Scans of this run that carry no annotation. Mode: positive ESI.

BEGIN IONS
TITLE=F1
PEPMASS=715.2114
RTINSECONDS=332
360.8293 29
376.8780 30
502.8668 29
504.8722 27
520.9104 30
522.8844 33
537.8979 46
642.9729 25
655.9604 33
670.5864 47
694.9305 45
695.8372 32
696.1850 100
697.1145 60
END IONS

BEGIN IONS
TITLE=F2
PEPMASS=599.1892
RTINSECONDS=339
517.0211 4
527.0009 4
544.9717 10
545.9235 5
553.1835 4
560.9404 4
562.9901 24
563.9255 6
578.9154 5
579.1210 4
580.0258 3
581.0050 100
582.0053 28
END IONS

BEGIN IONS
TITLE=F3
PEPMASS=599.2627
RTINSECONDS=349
338.9704 6
354.8809 5
515.0089 4
545.0680 9
545.9266 3
561.0036 7
563.0011 100
564.0129 25
569.9937 3
578.9562 10
581.0203 57
582.0095 15
END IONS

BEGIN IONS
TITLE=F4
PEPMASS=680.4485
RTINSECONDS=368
342.9597 100
343.8911 19
344.9000 28
358.9180 72
359.9092 8
548.8885 7
571.0042 8
581.8976 6
615.8971 5
630.1053 6
642.1465 6
661.1486 16
662.0284 14
663.1450 6
END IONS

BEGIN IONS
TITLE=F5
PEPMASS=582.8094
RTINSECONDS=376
340.9557 30
356.9835 25
499.0684 15
517.0768 13
527.0469 57
528.0258 23
528.9980 9
535.0472 7
545.0530 100
545.9988 33
547.0208 17
563.0342 99
563.9778 28
565.0221 18
END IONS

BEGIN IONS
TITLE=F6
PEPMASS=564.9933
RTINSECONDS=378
527.0240 100
527.9981 34
529.0053 8
535.0185 25
536.0242 8
544.9973 36
545.9998 13
546.9308 4
END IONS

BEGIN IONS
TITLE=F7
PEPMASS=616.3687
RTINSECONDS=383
206.9504 9
330.9584 19
346.9358 13
527.0006 9
545.0219 7
545.9992 6
563.0460 60
564.0363 21
579.0538 7
581.0161 100
581.6054 8
581.9910 28
597.0474 29
598.0385 8
END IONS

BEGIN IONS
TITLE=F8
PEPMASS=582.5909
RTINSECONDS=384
340.9550 9
356.9469 6
499.0147 6
517.0002 10
526.9957 20
528.0186 11
528.9951 13
535.0177 5
545.0280 41
546.0282 11
547.0153 35
563.0647 32
564.0513 10
565.0359 100
END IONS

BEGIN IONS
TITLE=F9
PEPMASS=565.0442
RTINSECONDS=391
362.9636 8
414.9397 11
415.9122 4
484.9575 5
511.0045 6
526.9851 13
528.0037 5
529.0168 100
529.9912 24
545.0366 6
547.0143 78
547.9946 23
END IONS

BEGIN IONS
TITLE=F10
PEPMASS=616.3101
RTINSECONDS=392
222.9482 11
330.9708 12
338.8884 17
354.8619 8
374.9365 10
560.9872 16
563.0266 27
564.0327 19
578.9993 30
580.1185 11
581.0134 58
581.9268 10
596.9671 100
597.9950 27
END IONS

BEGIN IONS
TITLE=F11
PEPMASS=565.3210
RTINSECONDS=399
358.8969 5
422.9257 10
440.8973 43
441.9165 6
510.9472 10
519.0544 7
521.0182 5
526.9424 8
528.9849 75
530.0308 20
535.0070 5
545.0321 8
547.0087 100
547.9863 26
END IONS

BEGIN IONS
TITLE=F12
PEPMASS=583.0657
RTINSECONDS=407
358.9521 5
396.9481 5
511.0294 16
529.0345 87
530.0051 19
545.0746 9
546.0814 6
547.0153 98
548.0300 18
563.0493 24
564.0759 6
565.0480 100
566.0337 22
567.0133 4
END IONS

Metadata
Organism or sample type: Fungi
Acquired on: amaZon X
Preparation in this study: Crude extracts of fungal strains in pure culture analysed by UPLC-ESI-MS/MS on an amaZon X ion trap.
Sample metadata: material: crude extract of pure fungal culture; setting: root endosphere isolate; method: UPLC-ESI-MS/MS, amaZon X
Title: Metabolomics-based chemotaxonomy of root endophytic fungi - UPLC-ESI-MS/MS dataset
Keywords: Endophytes, Fungi
